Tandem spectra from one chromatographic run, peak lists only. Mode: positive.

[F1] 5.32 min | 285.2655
{69.0351, 52}
{71.0516, 52}
{83.0520, 83}
{93.0356, 83}
{95.0204, 49}
{95.0545, 95}
{97.0352, 92}
{104.9560, 49}
{118.9719, 123}
{120.9858, 441}
{121.0722, 106}
{123.0900, 64}
{130.9740, 120}
{136.9817, 499}
{137.9864, 95}
{138.9659, 151}
{143.0643, 68}
{148.9888, 120}
{152.9796, 659}
{153.9825, 61}
{154.9967, 402}
{155.0591, 53}
{155.9939, 66}
{166.9978, 68}
{170.9918, 999}
{171.0585, 100}
{171.9913, 165}
{172.9823, 63}
{174.9985, 66}
{197.1173, 56}
{203.0715, 60}
{213.1110, 104}

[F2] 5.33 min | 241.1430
{79.0198, 93}
{91.0227, 141}
{98.9418, 96}
{105.0028, 85}
{116.9584, 113}
{117.9617, 55}
{121.0375, 999}
{122.0413, 82}
{133.0755, 82}
{145.0408, 102}
{147.0546, 62}
{171.0569, 62}
{173.0737, 267}
{185.0756, 57}
{199.0902, 64}
{241.1419, 60}

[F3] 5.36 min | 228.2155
{88.0446, 124}
{98.9443, 35}
{102.0616, 133}
{116.0778, 112}
{170.9777, 33}
{228.2151, 999}

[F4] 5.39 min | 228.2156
{88.0421, 171}
{98.9440, 56}
{102.0611, 185}
{130.0956, 61}
{144.1244, 43}
{148.0635, 71}
{158.1271, 67}
{172.1455, 60}
{228.2156, 999}

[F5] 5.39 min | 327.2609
{76.9718, 270}
{78.9506, 55}
{83.0529, 80}
{85.0664, 58}
{89.0281, 66}
{91.0282, 52}
{94.9851, 406}
{95.0545, 140}
{121.0054, 53}
{123.0901, 54}
{217.1447, 62}
{310.2993, 999}
{311.2979, 182}
{312.3031, 82}
{327.2612, 175}

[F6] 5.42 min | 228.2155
{81.0376, 86}
{88.0443, 133}
{102.0590, 86}
{107.0321, 53}
{109.0369, 52}
{116.0763, 49}
{144.1133, 94}
{151.0136, 65}
{228.2153, 999}

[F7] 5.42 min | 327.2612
{67.0185, 51}
{76.9730, 294}
{94.9846, 239}
{95.0541, 92}
{95.9858, 78}
{109.0741, 72}
{117.0097, 83}
{123.0898, 53}
{129.0433, 54}
{131.0256, 58}
{148.9871, 85}
{285.2660, 118}
{309.2531, 52}
{310.2986, 999}
{311.3026, 222}
{327.2603, 156}

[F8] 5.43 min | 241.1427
{91.0234, 245}
{98.9443, 147}
{114.9220, 56}
{119.0598, 105}
{121.0372, 999}
{122.0396, 78}
{147.0558, 151}
{154.0491, 60}
{166.9977, 54}
{171.0578, 61}
{173.0728, 215}
{174.0794, 61}

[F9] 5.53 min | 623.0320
{125.9650, 50}
{269.9228, 48}
{287.9345, 41}
{289.9301, 80}
{290.9147, 46}
{291.9265, 42}
{309.9393, 41}
{331.9446, 113}
{333.9407, 37}
{349.9553, 38}
{351.9514, 100}
{353.9464, 45}
{373.9572, 37}
{391.9684, 37}
{393.9638, 226}
{395.9595, 48}
{413.9706, 130}
{415.9665, 129}
{455.9826, 191}
{457.9788, 66}
{475.9894, 241}
{477.9857, 365}
{478.9846, 48}
{540.0035, 999}
{541.0045, 105}
{558.0151, 324}
{559.0154, 42}
{623.0322, 938}

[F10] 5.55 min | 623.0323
{269.9241, 47}
{287.9357, 43}
{289.9302, 82}
{290.9150, 37}
{291.9258, 42}
{311.9364, 36}
{329.9466, 46}
{331.9423, 112}
{333.9395, 36}
{351.9510, 97}
{353.9480, 59}
{393.9630, 228}
{395.9596, 49}
{413.9703, 156}
{415.9663, 144}
{455.9833, 195}
{457.9792, 61}
{475.9894, 231}
{477.9849, 374}
{478.9855, 40}
{540.0042, 966}
{541.0048, 106}
{558.0141, 311}
{559.0179, 39}
{623.0316, 999}

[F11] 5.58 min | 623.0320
{125.9650, 40}
{269.9238, 59}
{287.9355, 52}
{289.9313, 68}
{290.9146, 53}
{291.9270, 39}
{311.9358, 42}
{329.9490, 49}
{331.9439, 134}
{333.9383, 41}
{349.9555, 37}
{351.9513, 108}
{352.9363, 38}
{353.9473, 65}
{391.9662, 38}
{393.9638, 248}
{395.9594, 44}
{413.9712, 148}
{415.9666, 151}
{455.9823, 211}
{457.9781, 64}
{475.9896, 243}
{477.9857, 397}
{478.9832, 48}
{540.0042, 999}
{541.0066, 123}
{558.0154, 316}
{559.0217, 42}
{623.0318, 990}

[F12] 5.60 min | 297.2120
{91.0225, 50}
{95.0527, 64}
{105.0403, 52}
{107.0537, 66}
{109.0712, 71}
{119.0565, 49}
{121.0379, 100}
{133.0739, 124}
{137.0725, 50}
{147.0634, 61}
{149.1062, 121}
{161.0749, 92}
{177.1057, 999}
{178.1083, 107}
{229.1405, 70}
{241.1442, 159}
{290.9896, 79}
{297.2096, 117}

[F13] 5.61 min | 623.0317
{125.9644, 43}
{269.9235, 54}
{287.9351, 43}
{289.9308, 82}
{290.9142, 46}
{291.9251, 40}
{311.9358, 37}
{329.9476, 39}
{331.9434, 130}
{333.9398, 42}
{349.9551, 35}
{351.9497, 91}
{353.9463, 51}
{373.9563, 35}
{393.9633, 232}
{395.9590, 46}
{413.9706, 149}
{415.9662, 134}
{455.9830, 205}
{457.9802, 61}
{475.9896, 228}
{477.9852, 385}
{478.9847, 42}
{540.0040, 935}
{541.0070, 101}
{558.0149, 343}
{559.0179, 41}
{623.0312, 999}

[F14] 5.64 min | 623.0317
{269.9224, 50}
{287.9359, 44}
{289.9301, 65}
{290.9151, 42}
{291.9267, 40}
{311.9377, 36}
{329.9489, 40}
{331.9435, 126}
{333.9394, 42}
{351.9510, 87}
{353.9473, 43}
{373.9555, 40}
{393.9640, 214}
{395.9595, 45}
{413.9709, 139}
{415.9671, 115}
{455.9834, 189}
{457.9785, 54}
{475.9895, 227}
{477.9852, 355}
{540.0042, 951}
{541.0056, 108}
{558.0157, 312}
{623.0317, 999}

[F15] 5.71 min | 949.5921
{251.0329, 32}
{307.0972, 121}
{308.1018, 26}
{363.1633, 999}
{364.1682, 219}
{365.1684, 40}
{381.1716, 21}
{419.2279, 746}
{420.2310, 241}
{421.2338, 24}
{475.2930, 493}
{476.2970, 123}

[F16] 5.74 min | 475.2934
{147.0930, 25}
{251.0318, 999}
{252.0352, 161}
{269.0425, 25}
{307.0972, 821}
{308.1009, 158}
{325.1078, 20}
{363.1631, 591}
{364.1669, 121}
{419.2279, 43}

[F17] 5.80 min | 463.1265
{73.0129, 28}
{121.0369, 23}
{133.0777, 22}
{149.0204, 42}
{167.0337, 80}
{168.0321, 21}
{173.0726, 20}
{207.0129, 134}
{208.0134, 23}
{223.0469, 525}
{224.0470, 99}
{225.0260, 984}
{226.0260, 213}
{227.0229, 63}
{265.0049, 37}
{266.9846, 46}
{268.9682, 21}
{281.0374, 210}
{282.0388, 36}
{283.0185, 102}
{284.0161, 32}
{284.9975, 142}
{285.9980, 36}
{297.0716, 43}
{298.0728, 22}
{299.0496, 999}
{300.0504, 286}
{301.0451, 135}
{303.0131, 22}
{355.0597, 67}
{356.0606, 31}
{359.0188, 29}

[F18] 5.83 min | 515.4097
{88.9744, 194}
{107.0549, 70}
{114.9922, 241}
{133.0107, 88}
{142.9913, 999}
{143.9936, 93}
{161.0056, 75}
{251.0349, 118}
{256.2465, 98}
{284.2519, 60}
{307.0952, 168}
{363.1657, 396}
{364.1674, 103}
{381.1678, 62}

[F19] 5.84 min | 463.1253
{83.0562, 22}
{119.0596, 23}
{121.0365, 45}
{133.0746, 27}
{149.0218, 40}
{167.0335, 53}
{173.0745, 20}
{187.1294, 25}
{207.0140, 100}
{209.0139, 22}
{223.0456, 434}
{224.0485, 97}
{225.0253, 621}
{226.0256, 145}
{227.0191, 85}
{229.1425, 31}
{241.1436, 71}
{242.1471, 31}
{265.0060, 24}
{266.9878, 39}
{281.0389, 158}
{282.0383, 30}
{283.0159, 76}
{284.9953, 174}
{285.9931, 23}
{286.9955, 27}
{297.0674, 38}
{297.2066, 38}
{299.0503, 999}
{300.0504, 211}
{301.0469, 140}
{355.0609, 95}
{356.0605, 28}
{460.3282, 22}
{461.3085, 28}
{461.3547, 58}

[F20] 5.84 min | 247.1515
{107.0310, 93}
{107.0579, 47}
{120.0539, 128}
{124.0595, 999}
{125.0659, 77}
{148.0637, 149}
{152.9707, 49}
{154.0490, 131}
{170.9796, 45}
{189.0979, 50}
{221.1325, 51}

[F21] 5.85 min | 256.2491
{74.0261, 20}
{83.0523, 15}
{86.0288, 11}
{88.0436, 107}
{102.0610, 68}
{107.0547, 14}
{116.0801, 17}
{121.0747, 12}
{128.0800, 13}
{130.0959, 24}
{142.0987, 10}
{144.1128, 22}
{172.1476, 12}
{186.1655, 27}
{238.2413, 11}
{256.2484, 999}

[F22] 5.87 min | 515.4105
{88.9738, 190}
{109.0341, 54}
{114.9946, 110}
{142.9908, 999}
{143.9948, 96}
{251.0318, 223}
{256.2503, 99}
{257.2472, 110}
{283.2495, 74}
{307.0970, 313}
{363.1630, 494}
{364.1668, 229}
{419.2255, 92}
{420.2345, 52}
{512.4993, 72}
{513.5024, 59}

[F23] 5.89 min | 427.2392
{81.0372, 52}
{91.0228, 43}
{95.0557, 55}
{109.0718, 48}
{137.0349, 78}
{145.0800, 59}
{147.0932, 49}
{159.0950, 117}
{163.1254, 47}
{167.0813, 198}
{170.9855, 63}
{175.0927, 42}
{177.1456, 42}
{188.9961, 263}
{201.1440, 49}
{301.1271, 278}
{311.2807, 130}
{315.1114, 410}
{316.1153, 67}
{324.3122, 76}
{411.3545, 90}
{427.2388, 999}

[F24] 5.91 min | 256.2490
{88.0427, 102}
{102.0614, 92}
{111.0532, 15}
{116.0785, 33}
{130.0961, 48}
{130.9790, 18}
{144.1129, 15}
{148.9852, 16}
{158.1304, 36}
{214.1999, 16}
{256.2493, 999}

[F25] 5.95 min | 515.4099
{88.9729, 179}
{104.9712, 77}
{114.9927, 177}
{124.0617, 64}
{133.0061, 73}
{142.9910, 999}
{144.9863, 66}
{161.0023, 73}
{256.2486, 217}
{283.2575, 95}
{284.2505, 97}
{363.1647, 173}
{512.5048, 55}

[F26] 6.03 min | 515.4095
{88.9737, 161}
{114.9931, 198}
{133.0076, 56}
{142.9913, 999}
{144.9902, 111}
{152.9821, 68}
{161.0046, 53}
{256.2463, 84}
{283.2516, 131}
{512.4996, 88}
{513.3470, 52}

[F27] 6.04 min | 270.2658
{88.0441, 41}
{102.0607, 127}
{116.0805, 46}
{158.1297, 24}
{184.0935, 26}
{270.2659, 999}

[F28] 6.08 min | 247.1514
{83.0280, 49}
{98.0293, 48}
{107.0311, 133}
{116.9417, 50}
{120.0543, 214}
{124.0600, 999}
{125.0637, 129}
{148.0620, 328}
{149.0597, 50}
{154.0505, 77}
{165.0919, 168}
{206.1046, 39}
{221.1315, 65}

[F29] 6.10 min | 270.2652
{88.0444, 140}
{98.9519, 28}
{102.0616, 114}
{116.0792, 39}
{129.0457, 37}
{130.0958, 31}
{146.0779, 34}
{148.0626, 32}
{158.1302, 43}
{171.0592, 30}
{186.0914, 34}
{213.1068, 29}
{214.1135, 26}
{270.2647, 999}

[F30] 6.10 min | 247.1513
{65.9997, 39}
{83.0274, 88}
{103.0237, 43}
{107.0305, 73}
{120.0529, 135}
{124.0596, 999}
{125.0607, 53}
{148.0625, 209}
{148.9862, 34}
{154.0535, 52}
{165.0904, 87}
{186.0922, 54}
{221.1339, 44}

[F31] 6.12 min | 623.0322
{125.9647, 49}
{269.9236, 53}
{287.9344, 50}
{289.9312, 79}
{290.9146, 40}
{291.9262, 51}
{329.9505, 46}
{331.9441, 128}
{333.9390, 43}
{351.9512, 109}
{352.9363, 37}
{353.9460, 66}
{373.9578, 48}
{393.9633, 256}
{395.9589, 44}
{413.9712, 150}
{415.9670, 143}
{455.9821, 181}
{457.9799, 64}
{475.9896, 239}
{477.9854, 379}
{478.9832, 50}
{540.0038, 999}
{541.0066, 102}
{558.0148, 373}
{559.0177, 40}
{623.0319, 994}

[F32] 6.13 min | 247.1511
{81.0339, 28}
{98.0289, 46}
{107.0312, 80}
{120.0547, 101}
{124.0599, 999}
{125.0601, 54}
{134.9513, 33}
{148.0633, 153}
{154.0522, 42}
{165.0898, 122}

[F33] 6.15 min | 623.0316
{125.9645, 36}
{269.9231, 45}
{274.9189, 38}
{287.9357, 46}
{289.9304, 77}
{290.9156, 56}
{291.9259, 39}
{329.9483, 44}
{331.9439, 132}
{333.9383, 42}
{351.9512, 112}
{352.9346, 40}
{353.9459, 54}
{373.9571, 43}
{393.9640, 269}
{395.9594, 41}
{413.9704, 162}
{415.9655, 150}
{455.9822, 210}
{457.9791, 71}
{475.9891, 233}
{477.9856, 404}
{478.9819, 46}
{540.0041, 999}
{541.0066, 105}
{558.0154, 320}
{559.0174, 40}
{623.0324, 999}

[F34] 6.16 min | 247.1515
{107.0311, 160}
{120.0524, 46}
{124.0597, 999}
{125.0613, 51}
{148.0621, 235}
{149.0621, 33}
{165.0881, 32}
{166.0963, 44}
{167.0001, 31}
{189.0982, 35}
{212.1264, 37}
{221.1332, 37}

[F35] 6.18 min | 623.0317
{125.9644, 48}
{269.9234, 50}
{287.9355, 40}
{289.9307, 66}
{290.9167, 42}
{291.9266, 57}
{331.9438, 126}
{333.9394, 43}
{351.9517, 97}
{353.9467, 49}
{373.9574, 40}
{393.9632, 244}
{395.9595, 37}
{413.9712, 152}
{415.9671, 142}
{455.9827, 185}
{457.9796, 70}
{475.9901, 231}
{477.9850, 380}
{478.9830, 51}
{540.0034, 979}
{541.0065, 113}
{558.0149, 339}
{623.0318, 999}

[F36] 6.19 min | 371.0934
{73.0118, 123}
{91.0256, 66}
{102.9928, 35}
{121.0021, 34}
{131.0596, 46}
{167.0352, 85}
{169.0134, 41}
{225.0240, 37}
{266.9846, 205}
{267.9883, 55}
{268.2514, 150}
{268.9671, 203}
{269.9677, 45}
{281.0406, 71}
{283.0165, 104}
{283.2510, 93}
{284.0201, 35}
{284.9966, 430}
{286.0006, 107}
{286.9900, 65}
{299.0507, 239}
{301.0543, 33}
{303.0083, 111}
{304.0052, 34}
{324.3194, 107}
{325.3201, 68}
{368.4180, 999}
{369.2523, 40}
{369.4209, 335}

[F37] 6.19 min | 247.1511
{83.0267, 97}
{100.9405, 72}
{107.0319, 101}
{107.0529, 39}
{116.9406, 71}
{120.0529, 147}
{124.0597, 999}
{125.0616, 54}
{133.0745, 41}
{134.9519, 44}
{148.0627, 291}
{152.9662, 83}
{154.0508, 98}
{165.0917, 126}
{168.9657, 41}
{189.0929, 53}
{200.1069, 48}
{212.1251, 38}
{221.1308, 108}

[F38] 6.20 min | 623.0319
{125.9643, 39}
{269.9226, 46}
{274.9193, 41}
{287.9342, 45}
{289.9305, 65}
{290.9158, 44}
{291.9270, 36}
{331.9435, 144}
{333.9393, 46}
{351.9499, 87}
{352.9333, 36}
{353.9469, 57}
{373.9547, 42}
{393.9636, 235}
{395.9586, 43}
{413.9693, 158}
{415.9657, 147}
{455.9829, 192}
{457.9801, 57}
{475.9902, 242}
{477.9848, 355}
{540.0043, 951}
{541.0059, 112}
{558.0154, 332}
{559.0202, 35}
{623.0314, 999}

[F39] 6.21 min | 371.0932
{73.0116, 189}
{75.0090, 26}
{91.0258, 86}
{95.0581, 21}
{121.0065, 20}
{149.0182, 50}
{150.9983, 33}
{167.0330, 97}
{169.0133, 29}
{207.0119, 30}
{225.0276, 34}
{250.9487, 28}
{266.9864, 278}
{267.9842, 50}
{268.2491, 132}
{268.9646, 253}
{269.2525, 24}
{269.9679, 53}
{270.9624, 64}
{281.0400, 65}
{283.0174, 148}
{283.2498, 70}
{284.0178, 24}
{284.9955, 685}
{285.9935, 216}
{286.9954, 61}
{299.0490, 313}
{300.0507, 91}
{301.0441, 55}
{303.0076, 131}
{324.3141, 117}
{355.0591, 48}
{368.4158, 999}
{369.1140, 21}
{369.4216, 318}

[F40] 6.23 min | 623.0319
{125.9648, 49}
{269.9235, 49}
{287.9361, 49}
{289.9310, 83}
{290.9140, 42}
{291.9274, 48}
{309.9391, 44}
{311.9362, 40}
{329.9477, 40}
{331.9438, 133}
{333.9402, 44}
{351.9511, 90}
{352.9348, 36}
{353.9464, 51}
{373.9562, 51}
{391.9674, 38}
{393.9639, 258}
{395.9610, 41}
{413.9704, 149}
{415.9657, 151}
{455.9828, 228}
{457.9780, 74}
{475.9902, 223}
{477.9847, 403}
{478.9822, 45}
{540.0042, 999}
{541.0058, 97}
{558.0157, 319}
{623.0318, 960}

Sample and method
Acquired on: impact HD
Run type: pooled QC
Data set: Human Skin Microbiome Isolates
MassIVE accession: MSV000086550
